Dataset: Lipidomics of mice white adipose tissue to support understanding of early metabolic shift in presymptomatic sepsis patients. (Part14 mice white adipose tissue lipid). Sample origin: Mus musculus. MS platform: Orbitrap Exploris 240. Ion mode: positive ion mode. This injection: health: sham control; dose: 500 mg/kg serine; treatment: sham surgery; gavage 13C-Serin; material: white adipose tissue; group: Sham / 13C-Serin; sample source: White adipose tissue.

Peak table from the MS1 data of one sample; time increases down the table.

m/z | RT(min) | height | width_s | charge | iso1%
1002.851 | 15.92 | 1.4e6 | 4 | 1 | 71
951.742 | 15.92 | 1.3e6 | 3 | - | -
862.784 | 15.92 | 1.3e6 | 5 | - | -
925.728 | 15.92 | 1.1e6 | 3 | 1 | 54
988.831 | 15.92 | 7.8e5 | 3 | 1 | 89
875.789 | 15.92 | 7.7e5 | 5 | - | -
974.817 | 15.92 | 7.6e5 | 3 | 1 | 58
941.701 | 15.92 | 7.6e5 | 3 | 1 | 51
811.677 | 15.92 | 5.4e5 | 3 | 1 | 44
978.848 | 15.94 | 3.8e6 | 4 | 1 | 67
837.694 | 15.94 | 2.1e6 | 5 | 1 | 52
964.833 | 15.94 | 2.1e6 | 4 | 1 | 62
728.659 | 15.94 | 1.6e6 | 10 | 1 | 43
951.818 | 15.94 | 1.1e6 | 6 | - | -
861.768 | 15.94 | 8.3e5 | 7 | - | -
967.716 | 15.94 | 7.5e5 | 4 | 1 | 80
927.741 | 15.95 | 3.4e6 | 4 | 1 | 67
943.715 | 15.95 | 2.1e6 | 4 | 1 | 69
853.668 | 15.95 | 8.3e5 | 4 | 1 | 61
721.552 | 15.95 | 6.9e5 | 7 | - | -
288.922 | 15.95 | 4.9e5 | 8 | - | -
705.583 | 15.96 | 3.2e6 | 8 | 1 | 48
863.270 | 15.96 | 8.4e5 | 3 | 2 | 101
862.269 | 15.96 | 4.0e5 | 3 | - | -
915.821 | 15.97 | 2.8e6 | 6 | 1 | 33
901.805 | 15.97 | 1.6e6 | 5 | - | -
879.684 | 15.98 | 2.8e6 | 5 | 1 | 62
1212.830 | 15.99 | 5.0e5 | 3 | 2 | 151
889.726 | 16.00 | 3.8e6 | 5 | 1 | 62
905.699 | 16.00 | 2.1e6 | 5 | 1 | 66
941.836 | 16.00 | 2.0e6 | 5 | - | -
1350.372 | 16.03 | 1.3e6 | 3 | 1 | 131
953.758 | 16.03 | 1.1e6 | 4 | 1 | 66
969.731 | 16.03 | 7.2e5 | 5 | 1 | 78
927.741 | 16.04 | 3.4e6 | 3 | 1 | 69
799.678 | 16.04 | 2.7e6 | 4 | 1 | 59
949.805 | 16.04 | 2.6e6 | 5 | 1 | 78
836.770 | 16.04 | 1.9e6 | 3 | 1 | 52
1004.864 | 16.04 | 1.2e6 | 4 | 1 | 57
815.653 | 16.04 | 1.1e6 | 3 | 1 | 49
824.766 | 16.04 | 8.4e5 | 5 | 1 | 56
990.848 | 16.04 | 6.1e5 | 5 | 1 | 67
915.741 | 16.04 | 5.2e5 | 3 | 1 | 51
1406.436 | 16.04 | 4.3e5 | 3 | 1 | 130
977.836 | 16.04 | 4.0e5 | 4 | - | -
295.957 | 16.04 | 3.6e5 | 9 | - | -
850.784 | 16.05 | 4.4e6 | 3 | 1 | 55
978.848 | 16.05 | 3.2e6 | 4 | 1 | 78
943.715 | 16.05 | 2.1e6 | 4 | 1 | 66
964.833 | 16.05 | 2.0e6 | 4 | 1 | 62
910.786 | 16.05 | 1.7e6 | 5 | 1 | 66
768.708 | 16.05 | 1.5e6 | 5 | 1 | 54
841.668 | 16.06 | 4.2e6 | 4 | 1 | 53
910.670 | 16.06 | 3.5e5 | 3 | - | -
1452.477 | 16.07 | 7.0e5 | 3 | - | -
664.457 | 16.07 | 4.5e5 | 12 | - | -
1453.477 | 16.08 | 1.3e6 | 3 | 1 | 129
918.836 | 16.09 | 6.8e5 | 3 | - | -
974.815 | 16.10 | 1.0e6 | 5 | - | -
211.692 | 16.10 | 6.4e5 | 3 | - | -
1063.301 | 16.11 | 4.4e6 | 2 | 2 | 203
218.196 | 16.13 | 1.7e6 | 5 | - | -
218.189 | 16.13 | 1.2e6 | 5 | - | -
913.797 | 16.14 | 4.1e6 | 3 | - | -
575.503 | 16.14 | 1.5e6 | 4 | - | -
218.446 | 16.14 | 1.4e6 | 4 | - | -
939.810 | 16.15 | 4.1e6 | 3 | - | -
599.503 | 16.15 | 2.7e6 | 4 | - | -
601.519 | 16.15 | 2.4e6 | 4 | - | -
224.700 | 16.15 | 2.0e6 | 4 | - | -
855.745 | 16.15 | 1.8e6 | 3 | - | -
227.450 | 16.15 | 1.5e6 | 6 | - | -
224.950 | 16.15 | 1.1e6 | 4 | - | -
224.944 | 16.15 | 1.0e6 | 3 | - | -
912.799 | 16.16 | 1.8e6 | 6 | - | -
971.730 | 16.17 | 1.4e6 | 3 | - | -
948.800 | 16.18 | 3.9e6 | 5 | - | -
896.771 | 16.18 | 3.8e6 | 3 | 1 | 63
978.849 | 16.19 | 1.6e6 | 3 | 1 | 59
952.833 | 16.20 | 2.6e6 | 5 | 1 | 58
808.739 | 16.20 | 2.0e6 | 4 | 1 | 57
1426.390 | 16.20 | 2.0e6 | 3 | 1 | 70
1425.392 | 16.20 | 1.4e6 | 3 | - | -
663.454 | 16.20 | 7.7e5 | 12 | - | -
927.744 | 16.20 | 7.0e5 | 3 | - | -
1483.456 | 16.20 | 4.4e5 | 3 | - | -
228.105 | 16.20 | 4.0e5 | 11 | - | -
966.848 | 16.21 | 3.2e6 | 4 | 1 | 63
945.729 | 16.21 | 2.7e6 | 4 | 1 | 57
1424.390 | 16.21 | 9.4e5 | 3 | - | -
1287.348 | 16.21 | 4.6e5 | 3 | 2 | 104
969.731 | 16.21 | 3.3e5 | 3 | - | -
1100.312 | 16.23 | 3.2e6 | 3 | 2 | 208
238.099 | 16.23 | 6.3e5 | 12 | - | -
813.694 | 16.23 | 3.7e5 | 4 | - | -
876.802 | 16.24 | 1.9e6 | 5 | 1 | 55
936.789 | 16.24 | 1.3e6 | 4 | 2 | 116
936.288 | 16.24 | 7.1e5 | 3 | - | -
870.754 | 16.24 | 3.5e5 | 4 | - | -
890.816 | 16.25 | 3.8e6 | 5 | 1 | 56
839.710 | 16.25 | 3.0e6 | 5 | 1 | 58
855.684 | 16.25 | 1.2e6 | 5 | 1 | 62
881.700 | 16.26 | 3.8e6 | 4 | 1 | 60
680.480 | 16.26 | 5.1e5 | 11 | - | -
295.957 | 16.26 | 3.3e5 | 9 | - | -
907.715 | 16.28 | 3.4e6 | 5 | 1 | 56
950.817 | 16.28 | 2.8e6 | 7 | 1 | 68
1006.879 | 16.28 | 9.6e5 | 5 | 1 | 77
955.773 | 16.28 | 7.7e5 | 5 | 1 | 73
992.864 | 16.28 | 4.9e5 | 5 | 1 | 63
971.747 | 16.29 | 5.9e5 | 5 | 1 | 83
968.864 | 16.30 | 3.3e6 | 4 | 1 | 60
917.757 | 16.30 | 2.6e6 | 4 | 1 | 60
933.731 | 16.30 | 1.5e6 | 4 | 1 | 55
721.579 | 16.30 | 3.5e5 | 9 | 1 | 39
983.948 | 16.31 | 5.5e5 | 4 | 1 | 71
1325.357 | 16.31 | 5.2e5 | 3 | 1 | 80
931.915 | 16.31 | 3.4e5 | 3 | - | -
1325.856 | 16.31 | 3.3e5 | 5 | 2 | 127
288.922 | 16.33 | 5.5e5 | 11 | - | -
910.860 | 16.33 | 4.6e5 | 5 | 1 | 71
885.861 | 16.34 | 4.1e6 | 4 | 1 | 63
850.728 | 16.34 | 7.7e5 | 2 | 1 | 57
801.693 | 16.34 | 5.0e5 | 3 | 1 | 59
1137.321 | 16.35 | 2.9e6 | 3 | 2 | 191
843.684 | 16.35 | 2.3e6 | 3 | 1 | 46
871.846 | 16.35 | 2.0e6 | 3 | 1 | 58
857.829 | 16.35 | 1.1e6 | 3 | 1 | 75
884.848 | 16.35 | 5.7e5 | 3 | - | -
838.785 | 16.35 | 4.9e5 | 3 | 1 | 82
796.739 | 16.36 | 3.4e6 | 5 | 1 | 52
973.798 | 16.36 | 1.4e6 | 3 | 2 | 122
828.789 | 16.36 | 1.0e6 | 3 | - | -
976.296 | 16.36 | 8.8e5 | 3 | - | -
738.549 | 16.36 | 6.2e5 | 11 | - | -
664.457 | 16.36 | 4.1e5 | 10 | - | -
976.834 | 16.36 | 3.9e5 | 6 | - | -
438.379 | 16.36 | 3.6e5 | 10 | - | -
577.519 | 16.39 | 1.4e6 | 5 | - | -
227.449 | 16.39 | 1.3e6 | 4 | - | -
882.751 | 16.39 | 1.2e6 | 6 | - | -
575.504 | 16.40 | 2.4e6 | 4 | 1 | 49
947.728 | 16.40 | 9.7e5 | 5 | - | -
203.086 | 16.41 | 4.0e6 | 5 | - | -
915.816 | 16.41 | 3.9e6 | 5 | - | -
941.828 | 16.41 | 3.1e6 | 4 | - | -
601.519 | 16.41 | 2.8e6 | 5 | 1 | 54
857.760 | 16.41 | 1.6e6 | 4 | - | -
218.699 | 16.41 | 1.5e6 | 5 | - | -
218.950 | 16.41 | 1.4e6 | 4 | - | -
603.534 | 16.41 | 1.1e6 | 5 | - | -
371.101 | 16.41 | 6.7e5 | 39 | - | -
970.876 | 16.42 | 4.3e6 | 5 | 1 | 66
881.749 | 16.42 | 3.7e6 | 8 | - | -
225.204 | 16.42 | 1.2e6 | 5 | - | -
898.726 | 16.42 | 9.8e5 | 5 | - | -
225.454 | 16.42 | 9.3e5 | 4 | - | -
1174.830 | 16.46 | 3.5e6 | 3 | 2 | 151
954.847 | 16.46 | 3.3e6 | 5 | 1 | 76
952.832 | 16.46 | 1.8e6 | 8 | 1 | 64
990.735 | 16.46 | 5.6e5 | 3 | - | -
482.405 | 16.46 | 4.9e5 | 272 | - | -
947.746 | 16.47 | 2.3e6 | 4 | 1 | 64
663.454 | 16.47 | 8.9e5 | 54 | - | -
1011.308 | 16.48 | 1.6e6 | 3 | 2 | 104
1010.307 | 16.49 | 6.2e5 | 3 | - | -
1013.806 | 16.49 | 4.2e5 | 3 | - | -
856.775 | 16.49 | 4.1e5 | 5 | - | -
1008.895 | 16.50 | 4.1e5 | 6 | 1 | 71
836.770 | 16.51 | 4.1e6 | 5 | 1 | 60
841.726 | 16.51 | 1.4e6 | 4 | 1 | 60
893.836 | 16.51 | 1.2e6 | 4 | 1 | 27
810.754 | 16.51 | 9.4e5 | 8 | - | -
878.817 | 16.51 | 8.5e5 | 5 | 1 | 60
866.817 | 16.51 | 6.3e5 | 7 | 1 | 48
957.790 | 16.51 | 4.9e5 | 5 | - | -
815.710 | 16.51 | 3.7e5 | 6 | 1 | 52
867.741 | 16.53 | 4.1e6 | 5 | 1 | 60
919.852 | 16.53 | 3.1e6 | 5 | 1 | 39
883.715 | 16.53 | 1.8e6 | 5 | 1 | 62
857.700 | 16.53 | 5.8e5 | 5 | 1 | 57
721.579 | 16.53 | 3.6e5 | 10 | - | -
832.775 | 16.54 | 5.6e5 | 5 | 1 | 69
945.868 | 16.55 | 4.4e6 | 6 | 1 | 38
909.731 | 16.55 | 2.7e6 | 5 | 1 | 60
288.922 | 16.55 | 4.9e5 | 10 | - | -
970.880 | 16.56 | 4.0e6 | 5 | 1 | 67
919.773 | 16.56 | 3.3e6 | 5 | 1 | 65
935.746 | 16.56 | 1.7e6 | 5 | 1 | 69
1211.340 | 16.56 | 1.2e6 | 3 | 2 | 220
884.806 | 16.56 | 6.5e5 | 4 | 1 | 69
985.963 | 16.56 | 4.7e5 | 5 | - | -
526.432 | 16.56 | 3.4e5 | 11 | - | -
858.791 | 16.57 | 1.4e6 | 4 | 1 | 61
940.827 | 16.57 | 4.0e5 | 5 | - | -
863.746 | 16.58 | 6.4e5 | 4 | 1 | 65
959.947 | 16.59 | 4.6e5 | 6 | 1 | 75
1047.316 | 16.60 | 4.2e5 | 4 | 2 | 195
913.761 | 16.60 | 3.6e5 | 3 | 1 | 54
295.957 | 16.62 | 3.6e5 | 11 | - | -
226.951 | 16.62 | 3.2e5 | 11 | - | -
871.715 | 16.64 | 2.3e6 | 5 | 1 | 61
829.724 | 16.64 | 3.3e5 | 4 | 1 | 42
1248.350 | 16.65 | 9.4e5 | 3 | 2 | 234
940.717 | 16.65 | 3.8e5 | 5 | - | -
577.519 | 16.66 | 1.6e6 | 3 | 1 | 35
966.734 | 16.66 | 6.4e5 | 7 | - | -
225.707 | 16.66 | 5.3e5 | 5 | - | -
848.517 | 16.66 | 4.3e5 | 6 | - | -
219.454 | 16.66 | 4.3e5 | 5 | - | -
440.358 | 16.66 | 3.2e5 | 21 | - | -
824.771 | 16.67 | 4.5e6 | 5 | 1 | 58
203.086 | 16.67 | 1.6e6 | 4 | - | -
603.534 | 16.67 | 1.4e6 | 4 | - | -
700.598 | 16.67 | 8.0e5 | 7 | - | -
852.739 | 16.67 | 7.5e5 | 3 | - | -
227.449 | 16.67 | 6.9e5 | 4 | - | -
219.203 | 16.67 | 6.3e5 | 5 | - | -
899.788 | 16.67 | 5.9e5 | 5 | - | -
304.300 | 16.67 | 5.5e5 | 17 | - | -
225.958 | 16.67 | 4.7e5 | 5 | - | -
225.701 | 16.67 | 3.8e5 | 5 | - | -
219.198 | 16.67 | 3.5e5 | 4 | - | -
975.760 | 16.68 | 7.8e5 | 6 | 1 | 61
881.839 | 16.68 | 7.4e5 | 5 | - | -
993.748 | 16.68 | 5.3e5 | 7 | - | -
866.813 | 16.68 | 4.9e5 | 13 | - | -
965.726 | 16.69 | 5.5e5 | 6 | - | -
1084.829 | 16.70 | 9.1e5 | 3 | 2 | 128
949.760 | 16.71 | 2.4e6 | 6 | 1 | 71
1010.912 | 16.71 | 8.8e5 | 5 | 1 | 73
556.442 | 16.71 | 3.5e5 | 16 | - | -
959.808 | 16.73 | 5.8e5 | 3 | 1 | 65
996.895 | 16.73 | 4.3e5 | 3 | - | -
680.480 | 16.73 | 4.1e5 | 71 | - | -
512.416 | 16.73 | 3.5e5 | 107 | - | -
1285.860 | 16.74 | 1.6e6 | 3 | 2 | 156
1285.360 | 16.74 | 6.2e5 | 3 | - | -
838.785 | 16.74 | 4.6e5 | 9 | - | -
858.791 | 16.75 | 5.0e5 | 4 | 1 | 65
895.773 | 16.80 | 2.1e6 | 5 | 1 | 62
864.800 | 16.80 | 1.9e6 | 7 | 1 | 60
911.747 | 16.80 | 1.0e6 | 5 | 1 | 60
869.757 | 16.80 | 9.0e5 | 6 | 1 | 62
1121.836 | 16.80 | 4.9e5 | 3 | 2 | 139
885.731 | 16.80 | 4.3e5 | 5 | 1 | 58
916.829 | 16.81 | 4.0e6 | 5 | 1 | 64
921.788 | 16.81 | 1.8e6 | 5 | 1 | 65
937.762 | 16.81 | 8.7e5 | 6 | 1 | 71
948.887 | 16.81 | 5.9e5 | 6 | - | -
972.896 | 16.83 | 2.4e6 | 6 | 1 | 64
860.807 | 16.83 | 1.8e6 | 4 | 1 | 65
834.791 | 16.83 | 1.1e6 | 4 | 1 | 59
865.761 | 16.83 | 1.1e6 | 4 | 1 | 63
942.840 | 16.83 | 7.0e5 | 5 | 1 | 72
839.746 | 16.83 | 6.9e5 | 4 | 1 | 62
886.823 | 16.83 | 6.5e5 | 5 | 1 | 68
1322.368 | 16.83 | 4.6e5 | 4 | 2 | 207
998.912 | 16.84 | 3.9e5 | 5 | 1 | 73
1338.277 | 16.85 | 9.2e5 | 4 | 1 | 94
369.352 | 16.85 | 5.9e5 | 3 | 1 | 32
1333.323 | 16.85 | 5.6e5 | 3 | 1 | 94
756.690 | 16.85 | 3.9e5 | 129 | - | -
1359.378 | 16.90 | 3.4e5 | 3 | 2 | 247
935.804 | 16.93 | 4.4e6 | 5 | 1 | 71
951.778 | 16.93 | 2.1e6 | 6 | 1 | 62
883.773 | 16.94 | 3.9e6 | 5 | 1 | 67
956.864 | 16.94 | 3.8e6 | 4 | 1 | 63
925.762 | 16.94 | 3.5e6 | 5 | 1 | 61
920.865 | 16.94 | 2.5e6 | 4 | 1 | 58
972.896 | 16.94 | 2.5e6 | 5 | 1 | 77
899.746 | 16.94 | 1.6e6 | 5 | 1 | 66
852.801 | 16.94 | 1.5e6 | 5 | 1 | 59
958.877 | 16.95 | 2.4e6 | 5 | 1 | 53
772.685 | 16.95 | 1.3e6 | 272 | - | -
1012.927 | 16.95 | 1.3e6 | 4 | 1 | 78
961.822 | 16.95 | 9.2e5 | 5 | 1 | 74
998.911 | 16.95 | 6.1e5 | 4 | 1 | 66
977.792 | 16.95 | 5.5e5 | 5 | 1 | 66
857.757 | 16.95 | 4.5e5 | 5 | 1 | 60
984.895 | 16.96 | 4.6e5 | 4 | 1 | 69
1433.897 | 17.05 | 4.4e5 | 3 | 2 | 161
918.843 | 17.06 | 7.0e5 | 7 | 1 | 67
892.828 | 17.06 | 4.0e5 | 6 | 1 | 52
923.804 | 17.06 | 3.6e5 | 6 | 1 | 64
862.822 | 17.07 | 4.7e5 | 5 | 1 | 56
836.807 | 17.07 | 4.2e5 | 4 | 1 | 53
841.763 | 17.07 | 3.7e5 | 3 | 1 | 63
867.777 | 17.07 | 3.4e5 | 5 | 1 | 62
932.864 | 17.18 | 1.5e6 | 5 | 1 | 63
988.927 | 17.18 | 8.6e5 | 5 | 1 | 75
937.820 | 17.18 | 7.8e5 | 5 | 1 | 61
958.880 | 17.18 | 7.5e5 | 6 | 1 | 75
911.804 | 17.18 | 5.4e5 | 5 | 1 | 57
953.793 | 17.18 | 3.5e5 | 5 | 1 | 66
906.848 | 17.19 | 1.0e6 | 5 | 1 | 63
880.833 | 17.19 | 7.0e5 | 5 | 1 | 57
962.910 | 17.19 | 6.4e5 | 5 | 1 | 66
936.895 | 17.19 | 4.7e5 | 5 | 1 | 52
1014.942 | 17.19 | 3.7e5 | 7 | 1 | 80
963.836 | 17.19 | 3.5e5 | 6 | 1 | 68
885.789 | 17.19 | 3.3e5 | 5 | 1 | 69
908.864 | 17.44 | 4.1e5 | 5 | 1 | 63
902.816 | 17.66 | 6.6e5 | 3 | - | -
874.785 | 17.66 | 5.2e5 | 3 | 1 | 56
876.800 | 17.66 | 4.9e5 | 3 | - | -
900.801 | 17.66 | 4.8e5 | 3 | 1 | 63
930.848 | 17.66 | 3.9e5 | 3 | - | -
900.801 | 18.99 | 5.2e5 | 3 | - | -
874.785 | 18.99 | 4.5e5 | 5 | - | -
371.240 | 19.31 | 4.0e5 | 256 | - | -
488.301 | 20.32 | 4.3e5 | 3 | - | -
228.105 | 20.46 | 7.7e5 | 184 | - | -
721.579 | 20.47 | 4.0e5 | 257 | - | -
217.105 | 20.98 | 3.2e5 | 89 | 1 | 12
388.394 | 20.99 | 3.2e6 | 174 | 1 | 32
360.363 | 20.99 | 1.6e6 | 149 | 1 | 28
930.847 | 20.99 | 3.8e5 | 4 | 1 | 42
928.832 | 20.99 | 3.6e5 | 3 | 1 | 58
488.301 | 21.01 | 4.1e6 | 3 | - | -
295.957 | 21.01 | 7.6e5 | 11 | 1 | 8
874.785 | 21.01 | 6.9e5 | 3 | 1 | 46
900.801 | 21.01 | 6.4e5 | 3 | 1 | 63
898.785 | 21.01 | 6.1e5 | 3 | 1 | 62
786.601 | 21.01 | 6.1e5 | 3 | - | -
872.769 | 21.01 | 5.9e5 | 3 | 1 | 55
919.715 | 21.01 | 4.1e5 | 3 | 1 | 58
902.816 | 21.01 | 3.8e5 | 3 | 1 | 47
903.741 | 21.01 | 3.5e5 | 3 | 1 | 62
905.756 | 21.01 | 3.4e5 | 3 | 1 | 46
226.952 | 21.02 | 1.4e6 | 8 | 1 | 3
497.480 | 21.02 | 7.6e5 | 3 | 2 | 68
331.989 | 21.02 | 5.9e5 | 3 | 3 | 66
272.944 | 21.02 | 5.3e5 | 7 | 1 | 13
362.926 | 21.02 | 4.1e5 | 6 | - | -
430.914 | 21.03 | 6.0e5 | 6 | - | -
395.411 | 21.03 | 3.8e5 | 4 | 1 | 29
288.922 | 21.04 | 8.3e5 | 11 | - | -
